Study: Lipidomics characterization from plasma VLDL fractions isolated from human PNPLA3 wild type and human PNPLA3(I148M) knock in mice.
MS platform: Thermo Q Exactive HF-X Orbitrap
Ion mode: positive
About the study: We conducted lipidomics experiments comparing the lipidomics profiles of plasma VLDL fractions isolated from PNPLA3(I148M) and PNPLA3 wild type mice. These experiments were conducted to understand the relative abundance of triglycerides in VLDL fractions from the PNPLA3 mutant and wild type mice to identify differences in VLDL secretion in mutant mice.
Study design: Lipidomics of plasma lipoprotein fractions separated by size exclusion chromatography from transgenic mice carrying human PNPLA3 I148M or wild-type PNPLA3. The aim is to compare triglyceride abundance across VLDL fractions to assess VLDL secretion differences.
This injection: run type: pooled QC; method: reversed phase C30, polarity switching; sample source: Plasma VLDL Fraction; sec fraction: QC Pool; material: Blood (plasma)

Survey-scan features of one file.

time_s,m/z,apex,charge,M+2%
1439,894.884,6.4e5,-,-
1439,1112.105,6.4e5,-,-
1439,772.675,4.6e5,-,-
1439,229.166,4.3e5,-,-
1439,1052.078,3.6e5,-,-
1439,659.603,3.6e5,-,-
1439,943.977,3.6e5,-,-
1439,806.815,3.4e5,-,-
1439,1238.247,3.4e5,-,-
1439,265.202,3.3e5,-,-
1439,301.162,3.2e5,-,-
1439,939.953,2.9e5,-,-
1440,594.572,3.5e5,-,-
1440,235.155,3.0e5,-,-
1440,947.914,2.5e5,-,-
1441,1152.171,4.4e5,-,-
1441,226.951,4.2e5,-,-
1441,978.003,3.0e5,-,-
1441,293.270,2.8e5,-,-
1441,369.350,2.8e5,-,-
1441,852.910,2.7e5,-,-
1442,748.525,4.2e5,-,-
1442,706.697,4.0e5,-,-
1442,845.849,3.6e5,-,-
1442,648.630,3.4e5,-,-
1442,862.878,3.3e5,-,-
1442,266.173,3.3e5,-,-
1442,695.692,2.8e5,-,-
1442,686.654,2.5e5,-,-
1443,1108.141,3.2e5,-,-
1443,787.691,3.1e5,-,-
1443,1122.192,2.9e5,-,-
1443,202.138,2.9e5,-,-
1443,966.981,2.7e5,-,-
1444,350.298,4.6e5,-,-
1444,1141.140,4.1e5,-,-
1444,972.007,3.1e5,-,-
1444,774.791,3.0e5,-,-
1444,989.862,2.8e5,-,-
1444,969.887,2.4e5,-,-
